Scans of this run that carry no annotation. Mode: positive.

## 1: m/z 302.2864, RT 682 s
# strong [over 30%]
104.0668,132.0864,201.1298,202.1253
# medium [5 to 30%]
103.0798,131.0775,150.0504,158.1358,173.1516,176.1408,183.1393,214.1819,228.2226,246.2501,258.2554,284.3076
# weak [up to 5%]
90.0450,115.1222,155.1598,219.2274,220.2419,270.2454,271.0822,285.1603

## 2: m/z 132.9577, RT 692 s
# strong [over 30%]
89.0096,101.0286
# medium [5 to 30%]
87.0361,105.1016
# weak [up to 5%]
91.1259

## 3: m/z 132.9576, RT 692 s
# strong [over 30%]
88.9811,101.0239
# medium [5 to 30%]
87.1240,105.1044
# weak [up to 5%]
86.0548,88.0284,90.0428

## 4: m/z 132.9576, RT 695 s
# strong [over 30%]
88.9851,101.0336
# medium [5 to 30%]
88.0459,90.0605,105.0819

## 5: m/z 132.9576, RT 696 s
# strong [over 30%]
88.9737,101.0259
# medium [5 to 30%]
105.0761
# weak [up to 5%]
86.1231,88.1159,90.0062

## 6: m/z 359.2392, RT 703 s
# strong [over 30%]
185.1294,299.1339,341.3667
# medium [5 to 30%]
167.1855,197.1284,247.0786,285.2158,303.3727,313.2704,316.3135,327.1819,331.3083
# weak [up to 5%]
184.1917,268.0150,273.2564,297.3194,301.2612,302.2895,323.3158,343.4135

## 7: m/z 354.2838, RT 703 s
# strong [over 30%]
103.1298,175.1248
# medium [5 to 30%]
337.3365

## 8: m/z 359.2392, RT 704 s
# strong [over 30%]
185.1375,299.0620,341.3334
# medium [5 to 30%]
167.2155,229.1425,243.1952,285.2509,295.2877,301.1408,303.2077,313.1482,314.2266,315.2084,317.3794,327.3008,328.7796,331.1634
# weak [up to 5%]
123.1059,241.1008,247.1171,271.0662

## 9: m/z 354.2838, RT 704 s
# strong [over 30%]
175.1123
# medium [5 to 30%]
337.2267

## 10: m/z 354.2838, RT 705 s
# strong [over 30%]
103.1356,175.1299
# medium [5 to 30%]
337.3434

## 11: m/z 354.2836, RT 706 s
# strong [over 30%]
103.1119,175.1101
# medium [5 to 30%]
337.3780
# weak [up to 5%]
336.6790

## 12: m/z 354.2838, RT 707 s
# strong [over 30%]
103.1061,175.0901
# medium [5 to 30%]
337.2374

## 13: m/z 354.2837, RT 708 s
# strong [over 30%]
103.1036,175.1035
# medium [5 to 30%]
337.2049

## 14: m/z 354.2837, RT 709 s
# strong [over 30%]
103.1129,175.0883
# medium [5 to 30%]
336.7122,337.3593

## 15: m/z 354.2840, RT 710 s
# strong [over 30%]
103.1002,175.0894
# medium [5 to 30%]
337.3318

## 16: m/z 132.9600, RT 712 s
# strong [over 30%]
89.0243,101.0815
# medium [5 to 30%]
87.0699,105.1102
# weak [up to 5%]
88.1169

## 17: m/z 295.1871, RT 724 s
# strong [over 30%]
183.0496,232.8728,277.3065
# medium [5 to 30%]
238.2511,251.1113,262.2849,263.2781,264.2872,265.2232,267.3195
# weak [up to 5%]
171.1757,223.0677,237.2156,245.3065,252.1503,279.2013,280.2529

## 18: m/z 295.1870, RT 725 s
# strong [over 30%]
183.0883,232.9711
# medium [5 to 30%]
251.2052,263.3113,264.3324,265.2599,277.3196
# weak [up to 5%]
233.8788,238.2971,252.2608,267.3032

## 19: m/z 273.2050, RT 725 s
# strong [over 30%]
143.0407,161.0347
# medium [5 to 30%]
129.0196,229.1492,241.1657
# weak [up to 5%]
111.1396,227.2577,228.2026

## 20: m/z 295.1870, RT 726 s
# strong [over 30%]
183.0648,232.9146,263.1971,277.3238
# medium [5 to 30%]
234.0222,237.1307,250.1967,251.1924,259.0237,265.2447,267.2611,279.3057,280.2975
# weak [up to 5%]
161.1622,218.8571

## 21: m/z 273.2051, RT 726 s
# strong [over 30%]
143.0667,161.0613
# medium [5 to 30%]
129.1478,241.1817
# weak [up to 5%]
111.1064,228.1191,230.2596

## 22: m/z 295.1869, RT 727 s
# strong [over 30%]
183.0704,232.9375
# medium [5 to 30%]
234.0543,238.2408,251.0715,258.9870,265.1696
# weak [up to 5%]
218.9142,267.2744,279.3427

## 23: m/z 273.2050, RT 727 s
# strong [over 30%]
143.0630,161.0630
# medium [5 to 30%]
129.1005,229.1984,241.1440
# weak [up to 5%]
228.2433,230.1799,255.2362

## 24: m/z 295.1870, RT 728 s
# strong [over 30%]
183.0267,232.9184
# medium [5 to 30%]
233.9601,238.2520,251.1452,263.3025,265.1174,277.2990
# weak [up to 5%]
199.2501,218.9777,231.1602,239.0774,249.3061,252.1365,259.2176,264.1516,266.2290,267.2328,279.3040,280.3170

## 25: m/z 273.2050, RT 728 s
# strong [over 30%]
143.1049,161.1191
# medium [5 to 30%]
129.1035,241.1957
# weak [up to 5%]
215.2454,228.2241

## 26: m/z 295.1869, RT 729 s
# strong [over 30%]
183.0704,232.8925
# medium [5 to 30%]
233.9377,238.2508,251.1105,263.1994,264.2189,265.1048,267.2650,277.2263
# weak [up to 5%]
218.9058,223.1170,249.3047,252.1984,259.2749,278.3060

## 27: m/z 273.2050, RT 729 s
# strong [over 30%]
143.0688,161.0265
# medium [5 to 30%]
129.0907,228.1132,241.1700
# weak [up to 5%]
111.0977,215.1297,227.1679,230.2849,231.1738

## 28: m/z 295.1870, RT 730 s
# strong [over 30%]
183.1058,232.9275
# medium [5 to 30%]
218.9915,233.9628,251.0705,252.1357,263.1747,264.3072,265.2903,267.2756,277.2640
# weak [up to 5%]
199.2307,250.2026

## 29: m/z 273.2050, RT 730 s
# strong [over 30%]
143.0576,161.0541
# medium [5 to 30%]
129.1628,228.1650,229.1407,230.1586,241.1618
# weak [up to 5%]
215.1971,216.2265,227.1321,240.2145,255.2299

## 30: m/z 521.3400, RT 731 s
# strong [over 30%]
502.5984,503.4385
# weak [up to 5%]
504.3070

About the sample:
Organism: Homo sapiens
Acquired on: LTQ Orbitrap Velos (Thermo Scientific)
Material: maternal plasma
Project: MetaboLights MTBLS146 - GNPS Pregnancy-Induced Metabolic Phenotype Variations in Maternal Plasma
